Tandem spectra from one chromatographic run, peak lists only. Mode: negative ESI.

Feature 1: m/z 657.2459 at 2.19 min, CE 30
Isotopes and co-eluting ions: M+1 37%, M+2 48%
<pre>
[513.2426, 0.01]
[577.2475, 1.00]
[657.2510, 0.02]
</pre>

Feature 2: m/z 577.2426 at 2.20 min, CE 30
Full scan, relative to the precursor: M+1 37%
<pre>
[253.0991, 0.01]
[299.0462, 0.04]
[334.1427, 0.01]
[360.1455, 0.02]
[390.2137, 0.02]
[393.2429, 0.01]
[462.3013, 0.15]
[469.2516, 0.01]
[478.2749, 0.01]
[478.2995, 0.04]
[486.2237, 0.12]
[487.2279, 0.02]
[513.2458, 0.23]
[532.3172, 0.01]
[535.3163, 0.01]
[550.3156, 0.12]
[562.2209, 0.03]
[575.4023, 0.01]
[577.2451, 1.00]
</pre>

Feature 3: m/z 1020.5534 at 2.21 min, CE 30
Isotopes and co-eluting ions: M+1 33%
<pre>
[61.9885, 0.22]
[275.2072, 0.01]
[301.2183, 0.03]
[302.2091, 0.01]
[397.1484, 0.01]
[657.3303, 0.01]
[658.3345, 0.02]
[682.3453, 0.04]
[683.3597, 0.01]
[684.3615, 0.01]
[699.3731, 0.01]
[873.4513, 0.02]
[946.6433, 0.03]
[957.5491, 0.03]
[957.6092, 0.01]
[960.5449, 0.04]
[960.5812, 0.18]
[960.6296, 0.04]
[1017.5111, 0.06]
[1017.5406, 0.05]
[1020.5511, 1.00]
</pre>

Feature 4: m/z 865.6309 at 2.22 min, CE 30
<pre>
[256.2351, 0.01]
[328.2323, 0.02]
[577.2490, 0.04]
[621.2611, 0.02]
[752.5892, 0.01]
[789.0104, 0.01]
[790.5471, 0.05]
[791.5432, 1.00]
[791.6082, 0.02]
[865.6201, 0.03]
</pre>

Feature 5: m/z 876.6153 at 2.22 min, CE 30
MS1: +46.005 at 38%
<pre>
[222.0520, 0.01]
[327.2259, 0.06]
[328.2355, 0.01]
[448.3263, 0.02]
[722.5252, 0.01]
[774.5250, 0.11]
[774.5406, 0.16]
[791.5431, 0.03]
[791.5694, 0.07]
[802.5776, 1.00]
[802.6403, 0.03]
[802.8212, 0.04]
[814.5815, 0.10]
[846.6252, 0.03]
[865.5428, 0.02]
[876.6112, 0.12]
</pre>

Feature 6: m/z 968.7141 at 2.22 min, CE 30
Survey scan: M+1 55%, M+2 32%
<pre>
[201.0303, 0.01]
[409.3128, 0.09]
[484.3479, 0.01]
[650.3647, 0.01]
[699.3619, 0.01]
[723.5270, 0.01]
[779.5433, 0.02]
[794.5626, 0.02]
[849.6191, 0.05]
[894.5787, 0.01]
[894.6871, 1.00]
[908.5760, 0.02]
[909.6351, 0.02]
[968.7253, 0.49]
</pre>

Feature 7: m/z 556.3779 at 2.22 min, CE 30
<pre>
[225.0098, 0.52]
[279.2332, 0.55]
[455.3004, 1.00]
</pre>

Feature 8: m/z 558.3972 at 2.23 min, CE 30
<pre>
[59.0165, 0.10]
[227.0055, 0.05]
[281.2494, 0.15]
[351.1120, 0.16]
[437.2869, 0.17]
[439.2920, 0.14]
[455.2941, 0.07]
[457.3061, 0.43]
[457.3261, 0.34]
[499.3298, 0.22]
[508.3284, 0.07]
[556.2635, 0.16]
[556.2845, 1.00]
</pre>

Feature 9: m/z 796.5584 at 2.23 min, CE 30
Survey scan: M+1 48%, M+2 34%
<pre>
[608.1827, 0.01]
[711.4668, 0.01]
[719.4955, 0.01]
[722.5255, 0.02]
[737.5225, 0.04]
[769.5546, 0.15]
[794.0461, 0.01]
[796.5590, 1.00]
</pre>

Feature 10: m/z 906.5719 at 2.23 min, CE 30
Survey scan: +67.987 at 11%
<pre>
[141.0169, 0.15]
[283.2522, 0.07]
[327.2334, 0.64]
[546.3266, 0.14]
[743.5271, 0.21]
[811.4872, 0.08]
[811.5285, 0.45]
[828.6194, 0.11]
[831.5640, 0.08]
[832.4547, 0.23]
[832.4877, 0.28]
[832.5555, 0.08]
[832.5859, 0.85]
[832.6198, 0.20]
[832.6489, 0.31]
[846.5987, 0.11]
[856.5575, 1.00]
[856.5809, 0.51]
[856.6089, 0.46]
[892.5819, 0.23]
[906.5701, 0.29]
</pre>

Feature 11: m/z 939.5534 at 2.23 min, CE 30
<pre>
[187.0200, 0.01]
[303.2179, 0.01]
[303.2339, 0.02]
[748.5467, 0.01]
[750.5445, 1.00]
[750.5975, 0.02]
[752.5372, 0.07]
[818.4818, 0.07]
[862.5430, 0.08]
[865.5535, 0.12]
[865.5762, 0.05]
[865.6254, 0.02]
[865.6543, 0.03]
[877.5375, 0.11]
[889.6600, 0.02]
[939.5432, 0.18]
</pre>

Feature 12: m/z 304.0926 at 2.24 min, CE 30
<pre>
[61.9887, 0.81]
[66.0015, 0.21]
[169.0398, 0.17]
[213.0235, 0.56]
[241.0294, 1.00]
[242.0410, 0.40]
[259.0555, 0.41]
</pre>

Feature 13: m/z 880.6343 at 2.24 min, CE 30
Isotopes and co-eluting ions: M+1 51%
<pre>
[329.2505, 0.02]
[331.2631, 0.01]
[803.5856, 0.02]
[804.5802, 0.03]
[806.6070, 1.00]
[818.6042, 0.06]
[820.5731, 0.01]
[821.5783, 0.01]
[880.6426, 0.13]
</pre>

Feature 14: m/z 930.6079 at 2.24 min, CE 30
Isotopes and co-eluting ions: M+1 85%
<pre>
[283.2427, 0.02]
[327.2319, 0.17]
[546.3488, 0.01]
[750.5305, 0.01]
[750.5474, 0.02]
[806.6122, 0.01]
[811.5109, 0.07]
[811.5338, 0.02]
[856.5770, 1.00]
[930.6095, 0.22]
</pre>

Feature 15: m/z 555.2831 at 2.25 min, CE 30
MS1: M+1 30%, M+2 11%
<pre>
[225.0057, 0.01]
[555.2863, 1.00]
</pre>

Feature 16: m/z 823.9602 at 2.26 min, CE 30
<pre>
[749.5392, 0.04]
[750.5475, 1.00]
[765.4925, 0.01]
</pre>

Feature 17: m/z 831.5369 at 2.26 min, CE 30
<pre>
[61.9882, 0.14]
[303.2358, 0.02]
[304.2464, 0.09]
[328.2378, 0.03]
[709.5132, 0.07]
[710.5247, 0.31]
[711.5188, 0.15]
[711.5510, 0.05]
[749.5402, 0.39]
[750.5519, 0.14]
[750.5723, 0.02]
[754.5663, 0.05]
[754.6059, 0.05]
[756.5817, 0.15]
[757.5670, 0.29]
[757.5978, 0.49]
[757.6346, 0.09]
[769.5891, 0.33]
[779.5383, 0.03]
[779.5914, 0.22]
[781.5650, 0.17]
[781.5968, 1.00]
[781.6398, 0.02]
[781.6693, 0.05]
[790.5276, 0.12]
[813.5855, 0.04]
[828.9274, 0.07]
</pre>

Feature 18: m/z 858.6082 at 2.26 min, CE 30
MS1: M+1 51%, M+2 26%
<pre>
[61.9893, 0.02]
[255.2346, 0.01]
[283.2441, 0.04]
[327.2295, 0.18]
[474.3342, 0.03]
[548.3593, 0.01]
[711.5312, 0.03]
[737.5385, 0.08]
[738.5449, 0.04]
[739.5074, 0.03]
[739.5399, 0.03]
[781.5933, 0.04]
[782.5856, 0.02]
[784.5759, 1.00]
[784.7326, 0.03]
[796.5732, 0.02]
[796.6112, 0.05]
[796.6326, 0.03]
[799.5412, 0.01]
[806.5879, 0.02]
[808.6055, 0.03]
[808.6484, 0.04]
[858.6092, 0.29]
</pre>

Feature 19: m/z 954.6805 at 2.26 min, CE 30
<pre>
[141.0568, 0.19]
[159.0646, 0.06]
[303.2444, 0.04]
[720.4604, 0.31]
[722.5062, 0.19]
[749.5220, 0.25]
[780.5931, 0.93]
[780.6201, 0.13]
[784.5615, 0.48]
[784.6133, 1.00]
[858.5930, 0.34]
[954.6825, 0.53]
</pre>

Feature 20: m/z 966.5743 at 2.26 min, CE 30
<pre>
[166.0509, 0.21]
[201.0268, 0.62]
[331.2568, 0.43]
[380.1344, 0.47]
[722.5468, 0.43]
[750.5472, 0.65]
[780.5683, 0.44]
[780.5941, 1.00]
[780.6140, 0.67]
</pre>

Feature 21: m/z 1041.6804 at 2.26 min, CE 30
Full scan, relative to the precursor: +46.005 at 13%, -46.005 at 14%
<pre>
[274.0872, 0.61]
[274.1072, 0.06]
[750.5242, 0.11]
[852.6145, 0.34]
[1041.6694, 1.00]
</pre>

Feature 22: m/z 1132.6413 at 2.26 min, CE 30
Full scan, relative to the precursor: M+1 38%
<pre>
[722.5129, 0.06]
[748.5229, 1.00]
[750.5472, 0.09]
</pre>

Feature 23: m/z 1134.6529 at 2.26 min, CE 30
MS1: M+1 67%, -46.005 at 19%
<pre>
[749.5231, 0.12]
[750.5031, 0.09]
[750.5383, 1.00]
[750.5779, 0.25]
</pre>

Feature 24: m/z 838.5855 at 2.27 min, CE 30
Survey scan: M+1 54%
<pre>
[255.2291, 0.01]
[301.2151, 0.05]
[303.2375, 0.04]
[749.5300, 0.02]
[750.5569, 0.01]
[752.5634, 0.64]
[762.0999, 0.03]
[764.5321, 1.00]
[777.5472, 0.02]
[778.5398, 0.04]
[778.5750, 0.20]
[779.5344, 0.02]
[780.6083, 0.01]
[781.5928, 0.04]
[826.5498, 0.02]
[826.6127, 0.09]
[838.5845, 0.12]
</pre>

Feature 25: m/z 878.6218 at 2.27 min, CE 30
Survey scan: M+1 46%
<pre>
[327.2274, 0.02]
[722.5129, 0.01]
[794.5667, 0.05]
[804.5912, 1.00]
[818.5566, 0.01]
[819.5450, 0.01]
[878.6216, 0.08]
</pre>

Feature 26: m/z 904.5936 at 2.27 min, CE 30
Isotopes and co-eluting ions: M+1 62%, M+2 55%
<pre>
[59.0140, 0.03]
[283.2419, 0.04]
[283.2591, 0.04]
[301.2169, 0.15]
[327.2357, 0.28]
[723.4944, 0.09]
[723.5374, 0.06]
[724.5067, 0.10]
[724.5323, 0.21]
[748.5341, 0.02]
[750.5283, 0.12]
[750.5723, 0.04]
[785.5153, 0.22]
[822.5688, 0.13]
[822.6059, 0.30]
[830.4667, 0.09]
[830.5119, 0.10]
[830.5389, 0.37]
[830.5658, 1.00]
[830.6121, 0.19]
[904.5983, 0.09]
</pre>

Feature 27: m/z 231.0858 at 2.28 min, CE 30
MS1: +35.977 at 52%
<pre>
[45.0028, 0.26]
[171.0995, 0.50]
[171.1362, 1.00]
</pre>

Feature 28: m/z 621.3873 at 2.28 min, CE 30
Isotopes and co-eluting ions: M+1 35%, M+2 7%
<pre>
[423.2884, 0.03]
[544.3405, 0.06]
[547.3594, 0.01]
[562.3510, 0.05]
[577.2450, 0.04]
[594.3763, 1.00]
[621.3889, 0.87]
</pre>

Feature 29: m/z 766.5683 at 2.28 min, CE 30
<pre>
[59.0151, 0.01]
[238.0385, 0.02]
[255.2290, 0.02]
[303.2323, 0.22]
[305.2442, 0.03]
[317.2172, 0.01]
[319.2461, 0.06]
[480.3235, 0.02]
[692.4619, 0.01]
[764.5018, 0.09]
[764.5735, 0.05]
[766.5685, 1.00]
</pre>

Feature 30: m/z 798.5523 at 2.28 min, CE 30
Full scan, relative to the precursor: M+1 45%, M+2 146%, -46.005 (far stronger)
<pre>
[231.2183, 0.01]
[275.2012, 0.06]
[317.2072, 0.01]
[466.3349, 0.02]
[683.4847, 0.03]
[683.5121, 0.02]
[713.4773, 0.02]
[724.5359, 1.00]
[739.5104, 0.04]
[753.5356, 0.04]
[766.5596, 0.01]
[771.5282, 0.24]
[771.5527, 0.08]
[778.5716, 0.28]
[798.5557, 0.44]
</pre>

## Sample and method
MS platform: ABI Sciex 6600 TripleTOF
Study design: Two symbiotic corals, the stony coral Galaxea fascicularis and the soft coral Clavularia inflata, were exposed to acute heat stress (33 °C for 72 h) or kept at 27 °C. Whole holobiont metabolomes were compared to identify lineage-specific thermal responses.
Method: HILIC, negative mode
Run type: pooled QC
Sample: material: Holobiont; chromatography: HILIC; ACQUITY UPLC BEH Amide (100 x 2.1mm,1.7um); sample source: holobiont
Project: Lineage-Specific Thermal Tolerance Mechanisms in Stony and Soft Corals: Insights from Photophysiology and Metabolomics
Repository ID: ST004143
